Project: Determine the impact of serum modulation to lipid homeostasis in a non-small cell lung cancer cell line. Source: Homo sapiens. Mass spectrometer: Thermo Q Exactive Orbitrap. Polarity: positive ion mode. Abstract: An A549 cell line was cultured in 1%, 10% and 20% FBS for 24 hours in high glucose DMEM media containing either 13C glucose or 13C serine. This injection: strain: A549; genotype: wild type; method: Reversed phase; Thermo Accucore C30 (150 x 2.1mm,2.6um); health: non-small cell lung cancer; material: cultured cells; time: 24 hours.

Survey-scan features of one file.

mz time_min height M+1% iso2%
704.522 16.66 5.7e6 41 -
714.555 16.66 2.7e6 - -
712.548 16.66 1.9e6 - -
710.542 16.66 1.3e6 - -
677.558 16.73 1.2e6 39 11
855.652 16.76 2.4e6 44 12
733.547 16.80 7.6e6 43 17
730.537 16.80 7.0e6 41 19
743.581 16.80 4.7e6 61 104
747.594 16.80 3.9e6 31 -
741.574 16.80 3.2e6 - -
742.577 16.80 2.7e6 - -
740.571 16.80 1.9e6 - -
739.567 16.80 1.8e6 - -
738.564 16.80 1.2e6 - -
689.559 16.87 6.6e6 42 10
692.522 16.94 1.8e6 36 13
536.165 17.02 3.0e6 44 22
793.596 17.04 1.8e6 60 -
780.553 17.05 3.2e6 44 -
783.563 17.05 3.0e6 37 -
795.603 17.05 2.0e6 43 80
791.590 17.05 1.2e6 79 -
721.548 17.06 2.3e6 38 17
693.600 17.09 2.4e6 36 8
998.288 17.10 2.3e6 91 83
664.527 17.15 1.3e6 38 10
723.569 17.19 1.2e7 41 9
718.538 17.22 3.7e6 39 12
764.521 17.26 1.7e6 46 18
747.563 17.31 2.9e6 - -
730.537 17.34 5.4e6 40 -
744.553 17.34 2.7e6 44 17
239.105 17.34 1.7e6 8 4
681.521 17.35 1.6e6 38 -
769.596 17.35 1.3e6 77 -
748.566 17.35 1.2e6 52 18
756.552 17.36 4.2e6 40 20
759.562 17.36 4.0e6 43 25
771.602 17.36 1.6e6 51 -
690.542 17.36 1.4e6 - -
733.581 17.38 1.2e6 52 -
725.555 17.39 1.7e7 38 10
809.577 17.39 9.3e6 44 -
819.611 17.39 7.2e6 61 -
729.658 17.39 3.8e6 36 67
825.630 17.39 2.7e6 29 8
773.608 17.39 1.4e6 38 49
703.574 17.40 2.4e8 44 13
713.606 17.40 2.4e7 46 107
717.619 17.40 2.0e7 32 44
711.599 17.40 1.8e7 46 -
709.592 17.40 1.0e7 43 -
821.617 17.40 8.7e6 45 77
707.585 17.40 5.6e6 45 -
817.604 17.40 4.6e6 79 -
725.645 17.40 4.5e6 47 102
723.638 17.40 3.7e6 53 -
721.631 17.40 3.3e6 58 -
815.597 17.40 2.1e6 - -
735.588 17.40 1.6e6 43 100
739.600 17.40 1.2e6 34 49
806.567 17.41 1.4e7 44 15
816.600 17.41 2.4e6 - -
733.671 17.41 1.2e6 24 -
814.593 17.42 1.3e6 - -
729.613 17.45 3.4e7 55 101
717.573 17.45 3.2e7 - -
712.556 17.45 1.1e7 - -
737.639 17.45 6.6e6 - -
728.518 17.45 1.8e6 44 -
847.632 17.45 1.5e6 53 105
741.561 17.45 1.2e6 63 81
706.537 17.46 5.5e7 43 15
719.580 17.46 3.8e7 68 102
723.593 17.46 3.1e7 56 84
718.576 17.46 2.9e7 - -
727.606 17.46 2.8e7 62 -
733.626 17.46 2.7e7 32 58
716.570 17.46 2.6e7 - -
709.547 17.46 2.4e7 54 32
715.567 17.46 2.0e7 - -
714.563 17.46 1.8e7 - -
835.592 17.46 1.2e7 45 28
713.560 17.46 1.0e7 - -
832.582 17.46 6.5e6 50 22
757.571 17.48 1.4e6 40 -
764.554 17.51 2.3e6 - -
239.105 17.51 1.6e6 - -
543.546 17.54 7.8e6 37 8
525.535 17.54 5.1e6 36 8
767.667 17.54 1.6e6 - -
565.528 17.54 1.3e6 30 -
790.570 17.54 1.2e6 57 -
739.576 17.55 2.1e7 - -
767.576 17.55 2.4e6 70 105
771.590 17.55 2.0e6 43 -
745.595 17.56 9.1e7 64 104
743.589 17.56 6.7e7 - -
755.628 17.56 4.1e7 59 -
